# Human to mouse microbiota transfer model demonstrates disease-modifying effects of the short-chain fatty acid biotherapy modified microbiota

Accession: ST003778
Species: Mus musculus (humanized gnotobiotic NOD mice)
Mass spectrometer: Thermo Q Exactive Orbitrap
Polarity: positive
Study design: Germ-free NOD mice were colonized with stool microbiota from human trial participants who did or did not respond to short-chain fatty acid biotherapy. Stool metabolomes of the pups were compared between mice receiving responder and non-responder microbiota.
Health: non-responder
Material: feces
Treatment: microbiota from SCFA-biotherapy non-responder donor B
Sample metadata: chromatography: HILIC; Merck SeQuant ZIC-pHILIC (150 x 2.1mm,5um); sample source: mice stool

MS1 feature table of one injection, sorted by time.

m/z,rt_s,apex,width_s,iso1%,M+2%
302.0279,984,1.2e6,14,-,-
317.1464,987,5.0e6,17,18,-
94.9298,987,3.4e6,18,-,-
355.1020,987,1.1e6,17,-,-
282.1934,988,1.2e6,27,-,-
329.0982,990,2.9e6,15,17,-
278.0877,990,2.4e6,22,-,-
219.0982,991,1.6e6,13,-,-
263.1608,992,6.3e6,18,14,-
377.1552,993,3.6e6,15,24,-
531.2698,994,1.7e6,23,39,-
234.1090,994,1.7e6,19,-,-
253.1193,994,1.4e6,14,-,-
301.1166,994,1.3e6,27,24,-
327.1549,994,1.1e6,33,-,-
335.1011,995,1.7e6,12,-,-
205.0826,996,2.1e6,14,-,-
366.1883,996,1.4e6,18,-,-
246.1089,996,1.3e6,12,-,-
413.2290,996,1.2e6,16,-,-
94.9298,997,4.7e6,11,-,-
329.1566,999,1.9e6,17,26,-
349.1247,999,1.9e6,18,-,-
393.2137,1000,2.5e6,17,30,-
543.1339,1001,1.9e6,36,-,-
471.2199,1001,1.6e6,26,-,-
246.1274,1001,1.4e6,52,-,-
174.1131,1001,1.2e6,32,-,-
218.0432,1002,4.5e6,41,-,-
148.0972,1002,3.7e6,46,-,-
407.2292,1003,1.8e6,20,-,-
176.8759,1003,6.0e6,36,-,-
178.8740,1003,1.5e6,35,-,-
217.1301,1004,1.2e6,21,-,-
350.1459,1005,1.8e6,36,-,-
205.1192,1005,1.3e6,21,-,-
132.1023,1006,3.5e6,28,-,-
304.1616,1006,1.4e6,18,-,-
310.1763,1006,1.2e6,12,-,-
160.9019,1008,3.4e6,42,-,-
275.0768,1008,1.6e6,13,-,-
285.1814,1009,2.3e6,35,-,-
163.0801,1009,2.2e6,48,-,-
257.0904,1010,5.9e6,14,11,-
522.2040,1010,3.1e6,41,-,-
285.0965,1012,1.8e6,14,-,-
222.1090,1012,1.4e6,14,-,-
160.1337,1014,1.2e6,22,-,-
347.2294,1014,2.1e6,16,26,-
320.1098,1015,2.5e6,17,-,-
584.1595,1015,1.6e6,25,35,-
364.1007,1015,1.2e6,24,-,-
250.0516,1016,5.2e6,77,-,-
144.0659,1016,3.7e6,56,-,-
232.1411,1016,2.5e6,19,-,-
717.4685,1016,1.8e6,61,-,-
191.1397,1016,1.5e6,15,-,-
181.0907,1018,1.9e6,44,22,-
277.1036,1018,1.7e6,15,-,-
449.2402,1019,1.8e6,24,-,-
362.1696,1019,1.7e6,27,-,-
388.2078,1019,1.4e6,15,-,-
227.1142,1021,2.2e6,14,-,-
437.2404,1021,1.9e6,17,-,-
287.1010,1021,1.7e6,26,-,-
273.1568,1021,1.4e6,16,-,-
272.6587,1021,1.2e6,35,-,-
395.0736,1022,5.1e6,18,16,18
491.3005,1022,2.6e6,56,32,-
190.1193,1022,1.9e6,13,-,-
309.0867,1022,1.6e6,15,-,-
505.2522,1022,1.3e6,18,-,-
279.1557,1023,2.6e6,41,-,-
327.1474,1024,2.9e6,19,-,-
363.1514,1024,2.6e6,18,-,-
233.1502,1024,1.5e6,15,-,-
319.1313,1024,5.4e6,12,-,-
379.0997,1024,3.4e6,16,-,-
399.2249,1024,3.0e6,16,34,-
345.1644,1024,2.6e6,14,-,-
491.2388,1024,1.9e6,17,-,-
675.2706,1025,5.3e6,11,25,17
319.2005,1025,4.8e6,15,-,-
319.2125,1025,2.2e6,16,-,-
495.2314,1025,1.4e6,18,-,-
377.1308,1026,1.5e6,22,-,-
389.1923,1026,1.2e6,17,-,-
421.1931,1027,1.1e6,29,-,-
265.1299,1028,5.4e6,23,-,-
347.1676,1028,3.8e6,15,17,-
659.2966,1028,1.7e6,14,-,-
287.1427,1028,1.6e6,19,-,-
319.1222,1029,4.9e6,15,-,-
301.0436,1029,1.9e6,14,-,-
516.2057,1029,1.2e6,18,-,-
323.1564,1030,1.7e6,13,-,-
293.1715,1031,4.3e6,15,-,-
490.1807,1031,1.7e6,17,-,-
369.1778,1032,1.3e6,27,-,-
335.1567,1033,4.0e6,16,-,-
684.2558,1033,2.0e6,31,-,-
188.1764,1033,1.9e6,66,-,-
391.1467,1033,1.4e6,19,-,-
272.1360,1033,3.1e6,15,-,-
846.3096,1033,1.2e6,22,43,-
521.2469,1034,1.2e6,17,-,-
453.2061,1035,3.9e6,36,-,-
216.6143,1035,1.6e6,16,-,-
319.2251,1035,1.2e6,6,-,-
146.1543,1036,4.3e6,24,9,-
391.1836,1036,2.7e6,19,-,-
222.1090,1037,2.8e6,14,-,-
242.1869,1037,1.7e6,40,17,-
352.1146,1037,1.3e6,16,-,-
334.1278,1037,1.1e6,29,-,-
435.2270,1038,1.2e6,12,-,-
454.2120,1038,1.2e6,26,-,-
191.1033,1038,1.1e6,17,-,-
344.1567,1039,3.4e6,17,-,-
278.0876,1039,2.2e6,16,-,-
326.1449,1039,2.0e6,25,-,-
405.1969,1039,1.3e6,16,-,-
387.1619,1041,1.3e6,20,-,-
365.1675,1042,2.6e6,22,-,-
198.1132,1042,1.4e6,51,-,-
347.1226,1043,2.3e6,18,-,-
425.2145,1044,3.6e6,19,-,-
277.1759,1045,2.9e6,39,-,-
160.0762,1045,1.2e6,63,-,-
386.1929,1046,1.5e6,12,-,-
329.1570,1047,2.5e6,16,18,-
413.1230,1047,1.9e6,17,-,-
400.2083,1048,3.3e6,16,22,-
422.1706,1048,3.2e6,26,-,-
508.2304,1048,1.1e6,39,-,-
448.2046,1049,1.4e6,19,-,-
383.1238,1050,4.9e6,16,14,-
160.0973,1051,4.5e6,39,11,-
346.1769,1052,2.3e6,25,-,-
299.1727,1052,1.7e6,24,15,-
405.2192,1052,1.6e6,21,-,-
173.1654,1052,1.1e6,34,-,-
178.1079,1054,2.2e6,42,-,-
349.1363,1055,2.0e6,20,22,-
390.1996,1057,3.8e6,21,-,-
277.1038,1057,2.7e6,16,15,-
263.0879,1058,2.0e6,22,-,-
438.2086,1058,1.5e6,18,34,-
267.1570,1058,1.3e6,22,-,-
270.0726,1058,1.3e6,14,-,-
243.0748,1059,2.7e6,14,-,-
322.1809,1059,2.3e6,14,-,-
430.2202,1059,1.3e6,15,-,-
451.1930,1060,1.2e6,19,-,-
335.1571,1062,3.6e6,18,-,-
227.1009,1062,1.9e6,14,-,-
130.0866,1062,1.2e6,17,-,-
488.1978,1063,1.2e6,40,-,-
374.1202,1064,1.8e6,16,18,-
359.2178,1065,1.9e6,44,-,-
424.1923,1066,2.1e6,20,-,-
277.1228,1067,1.2e6,24,-,-
405.1751,1068,1.4e6,14,-,-
269.1420,1069,5.1e6,21,28,-
138.1030,1069,3.0e6,32,-,-
456.2210,1069,5.3e6,23,26,-
391.1834,1070,3.5e6,20,-,-
307.1619,1070,2.9e6,15,-,-
325.1607,1070,1.2e6,37,-,-
379.1834,1071,2.1e6,20,-,-
148.1235,1071,2.0e6,6,-,-
228.6144,1071,1.8e6,23,-,-
262.1405,1071,1.5e6,17,-,-
248.0770,1072,4.1e6,17,-,-
743.9797,1072,1.7e6,6,-,-
471.2196,1072,1.7e6,41,-,-
392.1817,1072,1.1e6,37,-,-
260.1371,1073,1.2e6,17,-,-
233.1252,1075,1.6e6,14,-,-
416.2026,1076,1.7e6,16,-,-
249.1449,1077,2.5e6,12,-,-
148.1542,1078,3.3e6,7,-,-
291.0827,1078,1.2e6,14,-,-
290.1465,1079,2.4e6,15,-,-
164.0921,1080,1.2e6,47,-,-
190.1079,1080,1.2e6,59,-,-
295.2019,1080,1.2e6,25,-,-
348.1924,1081,2.2e6,23,-,-
256.1385,1081,1.7e6,143,-,-
744.0810,1081,1.4e6,14,-,-
475.3262,1081,1.3e6,79,-,-
148.1211,1082,5.6e6,22,-,-
351.1766,1082,5.0e6,27,-,-
148.1433,1082,3.6e6,21,-,-
148.0842,1082,1.6e6,13,-,-
148.1797,1083,1.8e6,17,-,-
743.8816,1083,1.6e6,7,-,-
294.1816,1083,4.6e6,25,-,-
148.1174,1083,3.8e6,21,-,-
148.1834,1083,1.6e6,16,-,-
147.1131,1083,1.4e6,33,-,-
116.0821,1084,3.0e6,56,-,-
149.1310,1084,2.9e6,22,-,-
254.1504,1084,2.7e6,22,-,-
295.1504,1084,2.4e6,38,-,-
381.1872,1084,2.2e6,18,-,-
396.1870,1084,1.8e6,64,-,-
454.3477,1087,4.4e6,274,-,-
376.1834,1087,2.1e6,19,24,-
349.1756,1087,1.6e6,42,-,-
220.1549,1089,5.0e6,31,-,-
324.6796,1089,1.2e6,7,-,-
323.1971,1090,2.4e6,29,-,-
482.2182,1090,2.0e6,27,-,-
343.1864,1090,1.3e6,32,-,-
148.1103,1092,2.8e6,4,-,-
275.1359,1093,1.2e6,17,-,-
290.1726,1093,1.1e6,33,-,-
383.1239,1094,1.7e6,16,-,-
152.1074,1096,1.2e6,24,-,-
148.1137,1097,2.3e6,7,-,-
362.1668,1098,3.1e6,15,-,-
323.1605,1099,2.1e6,42,20,-
339.1770,1099,1.9e6,20,-,-
425.2141,1099,1.9e6,22,-,-
148.1459,1099,1.7e6,5,-,-
359.1544,1104,2.0e6,19,-,-
295.6740,1105,2.8e6,43,-,-
437.1881,1105,1.6e6,31,25,-
306.1346,1105,1.6e6,54,23,-
280.1766,1105,1.4e6,33,-,-
406.1948,1105,1.3e6,19,-,-
433.2046,1106,1.3e6,23,-,-
289.1550,1107,1.7e6,40,-,-
92.0707,1110,3.9e6,13,-,-
238.1555,1111,2.0e6,62,-,-
228.1799,1111,1.2e6,119,-,-
264.0720,1111,1.6e6,21,-,-
330.1821,1115,2.7e6,32,-,-
248.1694,1115,1.3e6,19,-,-
395.2021,1116,1.6e6,22,-,-
393.2027,1117,1.7e6,36,-,-
392.1308,1121,1.9e6,22,-,-
160.1451,1127,1.2e6,29,-,-
378.1150,1128,2.3e6,19,-,-
106.0865,1128,1.3e6,30,-,-
335.1575,1129,1.6e6,23,-,-
126.0916,1135,1.2e6,28,-,-
266.1555,1136,1.2e6,41,33,-
266.1868,1139,3.4e6,51,-,-
143.1183,1139,2.0e6,32,-,-
171.1133,1141,1.7e6,153,-,-
276.1961,1142,1.6e6,137,-,-
116.0709,1143,5.9e6,38,7,-
279.1558,1143,2.8e6,32,-,-
281.1865,1143,2.6e6,29,15,-
234.0777,1143,2.5e6,131,-,-
193.1343,1143,1.9e6,43,-,-
251.6518,1143,1.5e6,38,-,-
183.1134,1144,3.4e6,30,11,-
309.1456,1144,2.6e6,31,-,-
243.1345,1145,1.2e6,29,-,-
251.1502,1146,5.3e6,46,-,-
311.1971,1146,2.4e6,28,-,-
118.1229,1146,1.7e6,25,-,-
211.1447,1147,1.4e6,77,-,-
273.1273,1150,1.7e6,30,19,-
383.1239,1152,1.6e6,16,-,-
157.1340,1152,1.2e6,28,-,-
345.2023,1152,2.3e6,26,-,-
346.1767,1153,4.7e6,37,-,-
228.1706,1154,3.4e6,34,-,-
296.1346,1154,1.8e6,53,-,-
377.1738,1154,1.8e6,36,-,-
347.1801,1156,1.2e6,30,-,-
243.1455,1157,1.1e6,23,-,-
341.2631,1158,3.7e6,200,-,-
334.1769,1158,2.3e6,33,-,-
388.2080,1159,2.7e6,29,23,-
194.1032,1159,2.6e6,101,11,-
306.1549,1159,1.6e6,130,-,-
270.1816,1159,1.5e6,47,-,-
234.1341,1159,1.3e6,60,-,-
205.1553,1164,3.5e6,23,-,-
161.1289,1170,2.1e6,35,-,-
270.6431,1170,1.4e6,16,-,-
339.1546,1171,1.6e6,48,-,-
250.1655,1172,2.2e6,34,-,-
354.1554,1173,2.2e6,45,-,-
233.1613,1174,1.3e6,22,-,-
217.1552,1177,1.2e6,18,-,-
359.1953,1178,1.3e6,23,-,-
373.2339,1182,5.2e6,452,-,-
398.2040,1182,3.6e6,60,21,-
296.1973,1182,1.6e6,51,-,-
196.1169,1183,1.6e6,29,-,-
176.0922,1183,1.1e6,94,-,-
345.1817,1185,1.7e6,25,-,-
267.1709,1186,4.9e6,50,18,-
237.1605,1186,4.4e6,39,-,-
273.1572,1186,1.1e6,15,-,-
274.1403,1187,3.7e6,25,-,-
424.2083,1187,1.4e6,20,-,-
280.1396,1188,2.9e6,36,-,-
208.1185,1188,2.0e6,76,-,-
265.1549,1189,1.2e6,32,-,-
338.2079,1190,1.7e6,50,22,-
237.1240,1191,1.5e6,31,-,-
131.1182,1193,1.3e6,23,-,-
260.1974,1194,1.3e6,15,-,-
151.6260,1195,6.3e6,16,17,-
271.1657,1195,3.4e6,73,-,-
327.1688,1196,1.6e6,14,31,-
255.1460,1196,1.6e6,17,-,-
377.1973,1197,2.5e6,26,34,-
295.1502,1198,1.3e6,18,-,-
289.2322,1199,1.7e6,17,-,-
308.1976,1199,1.3e6,30,-,-
335.1613,1199,1.3e6,68,-,-
428.2151,1200,3.3e6,26,26,-
207.1135,1200,3.0e6,28,-,-
311.1598,1200,1.7e6,18,-,-
326.2081,1200,1.3e6,32,-,-
374.2370,1200,1.2e6,112,-,-
329.1705,1201,2.0e6,58,-,-
136.0971,1201,1.7e6,37,-,-
145.1203,1202,4.6e6,14,-,-
167.1184,1202,2.4e6,62,-,-
147.1131,1202,2.2e6,27,-,-
393.2250,1202,2.0e6,26,-,-
305.1712,1202,1.2e6,20,-,-
342.1395,1202,1.1e6,53,-,-
222.6564,1203,2.9e6,40,-,-
288.1710,1203,1.1e6,27,-,-
454.2197,1205,2.1e6,22,-,-
274.2132,1206,5.1e6,17,17,-
225.1238,1207,1.6e6,45,-,-
179.0927,1208,4.5e6,15,-,-
302.6566,1208,1.3e6,12,-,-
213.0994,1209,3.3e6,223,-,-
138.1120,1209,3.0e6,16,-,-
267.1349,1209,2.4e6,31,-,-
206.1394,1209,1.9e6,31,-,-
331.1483,1210,4.8e6,45,-,-
425.2144,1210,2.1e6,58,-,-
264.1714,1211,2.1e6,36,-,-
387.1897,1211,1.6e6,18,-,-
197.1292,1212,5.8e6,41,-,-
348.1924,1212,3.5e6,24,-,-
319.2234,1212,1.7e6,25,-,-
306.1815,1212,1.1e6,40,-,-
370.2335,1213,3.1e6,21,-,-
246.1347,1213,2.4e6,23,-,-
353.1547,1213,2.4e6,42,-,-
137.1076,1213,2.1e6,34,-,-
374.2040,1214,2.8e6,18,-,-
449.2402,1214,2.8e6,19,22,-
303.1676,1214,2.5e6,14,-,-
351.2509,1214,1.2e6,16,-,-
380.1822,1214,6.3e6,21,23,-
393.2183,1214,2.1e6,13,-,-
263.1610,1215,1.4e6,23,-,-
440.2037,1216,1.4e6,20,-,-
343.2063,1217,1.4e6,28,-,-
282.1818,1218,4.6e6,27,20,-
291.1557,1218,2.4e6,38,-,-
256.1659,1218,2.0e6,30,-,-
299.1429,1218,1.9e6,19,25,24
286.1769,1218,1.5e6,16,-,-
337.1758,1218,1.4e6,27,26,-
395.2022,1221,2.7e6,38,-,-
367.1861,1221,2.2e6,22,-,-
392.2178,1221,1.3e6,14,-,-
258.1340,1221,1.3e6,32,-,-
228.1332,1222,2.4e6,20,-,-
292.1514,1222,2.1e6,17,-,-
336.1921,1222,2.1e6,22,-,-
254.6481,1222,2.0e6,23,-,-
324.1656,1222,1.9e6,22,-,-
355.2341,1222,1.7e6,17,-,-
292.6534,1222,1.4e6,4,-,-
224.1763,1222,1.2e6,20,-,-
270.1341,1222,1.1e6,21,-,-
173.1290,1222,1.1e6,11,-,-
346.2094,1223,2.4e6,15,-,-
179.1184,1223,1.7e6,83,-,-
155.1183,1223,1.5e6,18,-,-
128.9538,1223,1.1e6,136,-,-
394.1979,1225,1.7e6,21,-,-
322.1766,1227,2.3e6,42,-,-
418.2192,1227,2.0e6,18,-,-
301.1762,1227,1.8e6,29,-,-
366.2016,1227,1.7e6,34,-,-
325.1766,1228,1.7e6,28,-,-
294.6773,1228,1.5e6,14,-,-
254.1868,1228,1.4e6,80,-,-
312.1918,1228,4.0e6,23,-,-
302.2444,1228,2.2e6,15,21,-
295.1657,1228,1.4e6,37,-,-
391.2346,1229,2.8e6,21,-,-
